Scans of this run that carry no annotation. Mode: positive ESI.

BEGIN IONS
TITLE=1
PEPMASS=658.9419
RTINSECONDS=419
89.063 48
102.072 13
121.071 33
124.086 11
133.091 100
144.082 35
147.086 23
155.105 14
165.098 14
166.096 24
177.119 53
188.111 12
210.124 10
221.147 16
247.214 71
248.217 15
291.243 53
363.192 14
365.149 50
407.221 31
451.247 30
495.276 25
END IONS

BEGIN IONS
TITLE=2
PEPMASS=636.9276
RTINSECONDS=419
89.064 51
102.071 15
121.069 37
124.085 15
133.091 100
144.082 29
147.087 21
165.097 19
166.096 30
177.119 49
188.109 14
247.215 71
291.243 50
337.117 29
337.216 19
338.118 12
365.150 13
407.218 29
451.247 34
495.275 25
633.440 42
634.445 25
END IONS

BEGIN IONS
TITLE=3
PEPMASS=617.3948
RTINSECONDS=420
89.064 3
121.069 3
133.090 6
144.081 2
147.085 2
177.119 4
247.216 5
291.242 3
319.236 10
320.240 2
393.984 2
407.217 2
451.246 2
476.012 2
478.007 3
495.277 2
540.024 8
558.037 4
614.384 9
614.884 6
615.387 4
617.391 100
END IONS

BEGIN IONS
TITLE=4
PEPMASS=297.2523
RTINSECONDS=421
67.057 6
79.059 7
81.074 19
83.089 5
93.073 13
95.089 30
107.088 10
109.105 19
121.105 8
127.117 6
135.121 16
139.116 5
147.122 5
149.138 5
153.133 6
155.149 21
169.129 100
170.133 7
181.165 6
183.145 6
251.248 5
279.243 8
END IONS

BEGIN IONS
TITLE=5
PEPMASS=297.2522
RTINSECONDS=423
67.058 5
79.057 5
81.073 18
93.074 8
95.089 29
107.089 6
109.105 15
113.064 5
121.105 11
123.122 4
135.120 9
137.136 4
139.116 3
141.131 6
153.133 6
155.149 4
169.128 24
169.165 38
183.144 100
184.148 9
251.245 17
279.242 5
END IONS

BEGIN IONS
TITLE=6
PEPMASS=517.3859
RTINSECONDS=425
89.064 1
121.068 1
133.091 1
147.085 1
177.117 1
407.214 1
451.249 1
515.327 1
515.367 1
517.387 100
END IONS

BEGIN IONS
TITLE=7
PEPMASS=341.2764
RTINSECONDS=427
105.037 36
106.039 3
163.080 46
164.084 3
225.073 2
339.233 3
341.275 100
END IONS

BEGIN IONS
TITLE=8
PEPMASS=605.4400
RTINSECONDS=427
89.062 1
121.069 1
133.090 3
144.081 1
165.095 1
166.094 1
177.118 2
233.083 1
261.118 1
319.235 1
337.113 1
365.148 3
366.145 1
371.217 1
407.212 1
602.223 2
602.377 4
602.880 3
603.228 2
603.384 4
603.878 1
605.441 100
END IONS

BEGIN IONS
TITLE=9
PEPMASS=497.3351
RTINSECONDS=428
89.063 6
121.069 1
133.090 5
166.095 1
177.117 2
241.222 6
251.085 2
277.100 1
333.196 1
375.214 1
472.809 1
477.317 1
494.325 13
494.770 1
494.825 10
495.329 4
497.334 100
END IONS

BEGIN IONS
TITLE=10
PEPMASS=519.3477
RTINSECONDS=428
516.338 7
516.840 4
517.386 100
519.347 65
END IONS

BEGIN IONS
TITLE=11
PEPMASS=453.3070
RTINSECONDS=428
80.057 2
85.104 4
89.064 11
109.106 3
133.089 12
146.098 2
177.118 2
207.057 2
233.075 2
241.221 9
251.088 5
277.105 5
306.191 2
333.197 2
371.222 3
428.281 6
428.787 3
450.238 3
450.300 37
450.799 24
451.301 12
453.305 100
END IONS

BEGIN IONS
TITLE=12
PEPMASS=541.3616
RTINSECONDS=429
89.062 4
131.075 1
133.090 8
144.080 2
163.080 1
166.096 1
177.116 3
221.147 1
227.136 1
241.222 5
242.228 1
251.092 1
289.171 1
333.196 1
353.209 1
371.222 1
375.204 1
516.836 1
538.350 12
538.851 5
539.346 4
541.361 100
END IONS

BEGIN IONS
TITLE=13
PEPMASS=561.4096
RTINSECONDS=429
85.102 1
89.063 5
121.069 2
124.089 1
133.090 6
144.079 2
147.085 1
149.064 1
165.098 1
166.096 1
175.102 1
177.116 3
221.143 1
261.115 1
261.223 1
333.192 1
375.203 1
419.238 1
558.354 5
558.853 3
559.362 4
561.414 100
END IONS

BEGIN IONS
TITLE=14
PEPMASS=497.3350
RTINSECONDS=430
85.104 1
89.062 4
109.105 1
124.086 1
133.090 6
135.122 1
144.081 1
166.096 1
177.118 3
241.224 2
251.083 1
277.104 1
333.201 1
375.212 1
472.313 1
472.809 1
481.268 1
494.322 14
494.825 11
495.324 5
495.827 2
497.333 100
END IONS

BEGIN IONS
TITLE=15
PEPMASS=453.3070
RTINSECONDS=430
85.103 3
89.063 7
102.070 2
133.090 10
177.116 2
205.058 2
207.058 3
233.075 2
241.221 5
251.088 3
275.119 2
277.106 3
321.134 2
333.203 2
371.223 3
428.281 4
428.790 2
450.296 52
450.798 34
451.303 9
451.797 3
453.306 100
END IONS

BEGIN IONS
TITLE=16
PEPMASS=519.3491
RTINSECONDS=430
89.063 4
133.088 5
177.118 2
516.338 12
516.842 8
517.385 65
519.347 100
END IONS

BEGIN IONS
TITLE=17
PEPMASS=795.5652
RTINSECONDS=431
133.089 1
793.550 2
795.565 100
END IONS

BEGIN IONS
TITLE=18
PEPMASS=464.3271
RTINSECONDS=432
85.104 38
89.064 54
133.089 100
144.079 18
177.116 90
251.089 18
261.139 15
283.183 14
289.166 20
318.215 24
333.194 34
371.222 16
372.224 15
375.209 15
377.223 15
385.267 17
419.192 27
419.233 22
433.215 19
435.159 31
451.212 21
461.295 27
END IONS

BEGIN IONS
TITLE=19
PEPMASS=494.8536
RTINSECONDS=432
85.105 14
89.064 58
102.071 31
124.082 24
133.089 100
134.094 14
144.080 23
155.103 15
175.102 14
177.118 72
207.058 14
221.140 13
233.078 16
241.222 34
251.087 24
277.104 18
289.169 25
333.201 25
340.227 15
472.309 26
481.281 14
493.318 18
END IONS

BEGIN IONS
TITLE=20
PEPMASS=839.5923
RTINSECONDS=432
133.091 1
836.646 1
837.576 1
839.592 100
END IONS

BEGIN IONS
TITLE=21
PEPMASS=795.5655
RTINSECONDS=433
133.089 1
793.550 1
795.565 100
END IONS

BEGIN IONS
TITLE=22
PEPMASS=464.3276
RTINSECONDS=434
71.089 10
85.103 14
89.063 65
133.089 100
144.080 10
177.117 55
199.101 9
207.062 8
251.086 13
277.105 12
289.168 8
318.215 8
333.195 18
337.172 14
375.205 13
377.223 19
385.258 9
413.294 10
419.194 14
419.238 9
433.200 17
451.216 10
END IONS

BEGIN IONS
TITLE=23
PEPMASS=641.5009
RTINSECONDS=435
71.090 6
85.104 9
89.063 43
97.104 5
111.118 4
113.138 8
117.094 7
127.150 8
133.090 100
134.095 6
175.099 5
177.116 50
178.122 6
221.144 10
315.298 5
340.234 7
406.268 6
459.291 6
472.309 7
638.438 5
639.427 47
641.499 5
END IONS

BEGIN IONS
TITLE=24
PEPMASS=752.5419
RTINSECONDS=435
749.522 3
750.527 2
752.543 100
END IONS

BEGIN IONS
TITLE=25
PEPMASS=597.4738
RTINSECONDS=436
71.089 5
85.104 17
87.047 7
89.063 49
111.121 8
113.135 7
117.092 5
131.073 7
133.089 100
134.092 5
177.117 46
221.146 7
233.083 9
239.154 5
271.269 5
333.204 5
340.232 5
381.106 12
415.268 8
479.178 6
595.399 52
597.480 6
END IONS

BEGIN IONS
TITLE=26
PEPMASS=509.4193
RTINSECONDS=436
71.089 12
85.105 21
87.045 5
89.063 61
90.066 5
113.131 6
127.153 6
133.089 83
144.081 8
177.118 34
221.145 5
251.083 5
274.187 5
283.183 8
289.170 9
327.208 6
333.197 11
340.730 5
362.242 8
377.228 5
419.233 7
507.343 100
END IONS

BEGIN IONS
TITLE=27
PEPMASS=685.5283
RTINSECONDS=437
71.089 5
85.104 7
89.062 39
113.134 6
117.096 5
127.152 4
131.073 6
133.090 100
134.093 8
175.104 5
177.117 48
178.121 5
183.218 4
221.144 10
227.242 4
271.273 6
315.299 7
355.292 4
406.270 5
428.286 5
682.449 6
683.451 13
END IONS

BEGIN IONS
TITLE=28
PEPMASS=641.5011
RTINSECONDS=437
71.089 5
85.106 13
87.047 5
89.063 58
113.137 7
117.095 7
127.152 7
131.074 5
133.090 100
134.092 8
177.117 52
178.122 5
221.145 9
265.174 4
271.270 5
315.299 5
340.234 6
340.731 4
362.242 5
406.270 4
459.291 8
639.426 14
END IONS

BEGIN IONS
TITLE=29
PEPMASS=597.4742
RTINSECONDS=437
85.104 13
87.048 4
89.063 52
97.105 4
111.120 4
113.136 4
117.096 6
127.151 4
133.089 100
134.094 8
163.083 4
177.117 49
178.122 4
195.130 4
221.145 9
315.300 4
340.230 5
362.240 4
371.243 4
381.104 7
415.266 7
595.400 12
END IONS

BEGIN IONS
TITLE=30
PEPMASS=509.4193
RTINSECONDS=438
71.088 11
85.104 24
89.063 75
90.066 6
111.120 6
113.136 5
117.095 5
133.089 100
134.094 10
144.078 5
166.097 5
177.116 42
178.117 5
274.188 6
289.171 12
327.212 11
333.199 18
340.227 7
377.227 6
419.239 6
507.286 6
507.342 47
END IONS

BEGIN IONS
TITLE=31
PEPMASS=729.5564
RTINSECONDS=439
71.089 4
85.104 11
87.047 7
89.063 39
113.137 9
117.094 9
127.150 8
133.089 100
134.092 8
177.117 60
178.121 4
183.216 14
221.143 10
227.242 5
271.271 7
309.198 5
315.301 8
547.339 6
680.451 4
726.498 4
727.475 5
729.557 6
END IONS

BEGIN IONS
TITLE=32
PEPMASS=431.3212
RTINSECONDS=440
89.062 3
133.089 2
251.085 2
428.285 13
428.783 10
429.331 100
END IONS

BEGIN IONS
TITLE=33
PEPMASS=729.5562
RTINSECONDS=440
85.105 9
87.045 6
89.063 36
99.120 8
111.120 5
117.096 7
127.152 9
131.073 5
133.090 100
134.093 5
141.166 5
175.100 6
177.118 51
183.216 10
221.142 12
227.245 5
239.157 4
271.272 4
309.198 5
315.296 6
663.487 4
729.562 6
END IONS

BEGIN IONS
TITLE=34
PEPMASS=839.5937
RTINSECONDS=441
133.089 1
836.644 1
839.593 100
END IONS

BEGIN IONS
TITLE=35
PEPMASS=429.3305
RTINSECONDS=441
89.063 3
133.089 4
134.089 1
163.035 1
177.116 1
205.097 1
207.059 1
233.077 2
251.086 2
274.190 1
277.101 2
321.132 1
337.186 1
389.265 1
406.270 3
406.777 2
409.362 1
429.331 100
END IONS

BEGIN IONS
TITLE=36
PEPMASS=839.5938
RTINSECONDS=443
133.089 1
837.580 1
839.593 100
END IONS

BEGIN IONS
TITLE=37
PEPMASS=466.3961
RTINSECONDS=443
71.089 16
85.104 17
89.063 80
90.066 4
111.119 5
113.137 6
117.095 4
125.135 4
133.090 100
134.092 8
144.081 4
147.122 4
177.118 40
195.131 8
221.144 4
239.152 6
283.179 12
289.171 5
296.200 6
318.218 8
333.199 10
464.320 4
END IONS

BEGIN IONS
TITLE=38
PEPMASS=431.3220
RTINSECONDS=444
89.063 5
124.082 3
133.088 6
207.060 3
251.085 5
277.100 3
406.268 4
428.284 30
428.783 21
429.330 100
429.790 3
END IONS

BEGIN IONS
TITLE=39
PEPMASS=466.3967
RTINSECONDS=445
71.089 8
85.104 33
87.046 5
89.063 100
107.075 4
111.121 5
127.149 5
133.089 76
144.083 5
175.101 5
177.117 41
195.127 6
221.150 4
239.156 9
283.187 11
289.173 10
318.216 16
318.715 6
333.194 9
375.206 4
437.203 4
463.320 5
END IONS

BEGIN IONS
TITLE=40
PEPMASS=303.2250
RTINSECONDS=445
71.015 15
89.026 100
90.032 5
99.012 10
117.024 5
145.090 25
207.022 8
251.052 8
END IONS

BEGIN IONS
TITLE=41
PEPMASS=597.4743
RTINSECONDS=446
71.089 5
85.104 12
89.063 49
111.120 4
113.137 6
117.094 7
127.152 6
133.090 100
134.093 8
141.167 5
177.117 39
178.119 4
183.216 10
221.145 8
227.243 3
271.269 3
318.211 5
340.229 5
371.236 5
384.255 11
384.757 5
415.263 5
END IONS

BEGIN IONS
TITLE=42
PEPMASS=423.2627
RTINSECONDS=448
134.988 12
152.999 49
162.984 35
180.995 100
181.998 4
199.006 16
237.059 5
END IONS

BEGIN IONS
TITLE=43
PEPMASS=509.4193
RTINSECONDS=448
71.089 6
85.105 21
89.063 88
111.120 5
113.137 9
117.095 4
133.090 100
134.092 13
141.167 6
177.117 45
178.118 4
183.216 12
239.156 6
274.189 6
283.188 5
296.201 67
296.703 22
297.208 4
318.718 5
327.211 11
441.170 4
507.323 8
END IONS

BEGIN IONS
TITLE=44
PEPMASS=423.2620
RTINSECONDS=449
89.063 3
133.089 2
134.988 11
152.999 51
162.983 34
180.994 100
181.998 5
199.006 15
237.059 4
END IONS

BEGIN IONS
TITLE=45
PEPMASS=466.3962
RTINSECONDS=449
71.091 10
85.104 25
89.062 72
97.104 4
107.074 7
111.121 4
125.137 5
127.151 5
133.090 100
134.093 9
152.999 6
161.068 9
162.982 7
177.116 28
180.993 32
183.214 10
195.131 5
199.007 6
221.144 4
239.155 12
252.173 23
283.181 17
END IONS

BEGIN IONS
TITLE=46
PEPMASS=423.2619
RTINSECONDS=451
89.063 5
133.089 4
134.987 12
152.999 54
162.983 37
180.994 100
181.997 5
199.005 15
237.058 4
END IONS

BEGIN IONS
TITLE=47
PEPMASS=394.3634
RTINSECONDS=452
71.088 12
85.106 15
89.064 58
133.089 87
134.092 10
151.103 27
177.115 10
195.128 100
196.134 15
207.024 15
230.161 18
249.051 11
251.090 10
253.044 12
391.767 12
END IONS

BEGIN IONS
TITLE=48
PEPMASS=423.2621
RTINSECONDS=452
89.062 5
133.090 4
134.987 12
152.999 50
162.983 39
180.994 100
181.997 5
199.005 17
237.059 4
END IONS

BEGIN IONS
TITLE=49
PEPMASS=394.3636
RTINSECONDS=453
71.088 14
85.104 14
89.063 72
133.089 96
149.022 13
151.105 16
157.107 19
177.120 24
195.126 100
196.129 21
230.158 21
377.338 18
END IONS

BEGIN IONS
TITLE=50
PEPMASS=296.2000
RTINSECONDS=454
100.995 6
137.014 6
139.055 10
145.021 8
148.062 8
161.067 30
163.031 28
181.044 22
183.082 36
189.047 26
204.088 5
205.097 23
207.061 41
225.068 12
231.059 5
233.075 36
251.087 45
252.172 5
274.186 11
277.103 33
278.107 5
296.200 100
END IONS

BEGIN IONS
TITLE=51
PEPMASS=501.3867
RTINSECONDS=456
415.190 1
443.348 2
444.348 1
459.310 1
485.353 1
499.375 3
501.388 100
END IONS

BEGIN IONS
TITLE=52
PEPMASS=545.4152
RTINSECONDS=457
133.087 1
337.113 1
487.377 1
503.342 1
543.397 3
545.415 100
END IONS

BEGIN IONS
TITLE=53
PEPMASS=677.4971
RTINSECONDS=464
337.112 11
338.117 2
355.289 1
365.145 24
366.149 4
675.426 1
675.471 1
677.496 100
END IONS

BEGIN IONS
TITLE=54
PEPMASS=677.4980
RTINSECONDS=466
89.061 1
337.113 10
338.115 2
365.144 20
366.151 3
675.475 1
677.497 100
END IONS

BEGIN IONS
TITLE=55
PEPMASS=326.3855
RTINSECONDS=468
184.211 2
186.227 19
187.229 2
326.386 100
END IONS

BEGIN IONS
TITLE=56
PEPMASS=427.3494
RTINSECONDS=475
151.080 3
179.076 3
186.950 3
225.078 4
411.300 3
427.349 100
END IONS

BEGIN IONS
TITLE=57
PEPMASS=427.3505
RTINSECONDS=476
95.088 3
145.105 4
151.077 5
179.072 3
197.084 3
225.076 3
381.327 10
393.367 4
425.349 4
427.348 100
END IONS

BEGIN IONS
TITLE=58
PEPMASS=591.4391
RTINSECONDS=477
411.372 100
412.375 32
413.378 5
429.381 5
589.442 53
591.443 4
END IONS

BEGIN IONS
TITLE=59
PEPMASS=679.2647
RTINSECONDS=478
337.111 43
338.116 7
365.144 90
366.146 17
367.151 3
677.495 100
END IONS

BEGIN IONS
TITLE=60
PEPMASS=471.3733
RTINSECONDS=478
149.063 3
189.107 3
197.018 3
213.167 3
369.320 7
383.337 4
411.335 15
412.335 4
413.346 4
427.337 3
435.336 4
437.350 8
453.342 7
454.347 3
469.350 6
471.376 100
END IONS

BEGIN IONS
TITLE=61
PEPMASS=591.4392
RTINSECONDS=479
393.359 3
411.371 100
412.375 33
413.378 5
429.383 4
589.441 50
591.444 5
END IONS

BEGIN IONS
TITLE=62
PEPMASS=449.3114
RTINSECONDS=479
133.089 6
149.062 8
447.299 11
449.310 100
END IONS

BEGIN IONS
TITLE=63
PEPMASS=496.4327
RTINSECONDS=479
89.062 7
133.089 9
177.117 5
283.184 7
383.129 12
439.203 8
440.199 7
449.360 5
493.341 100
494.342 58
494.582 14
END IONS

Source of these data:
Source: Homo sapiens
MS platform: maXis
Preparation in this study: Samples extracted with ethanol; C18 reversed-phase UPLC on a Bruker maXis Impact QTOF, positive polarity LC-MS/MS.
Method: C18 RP-UPLC maXis Impact positive mode
Clinical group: healthy late preterm infant
Material: skin swab
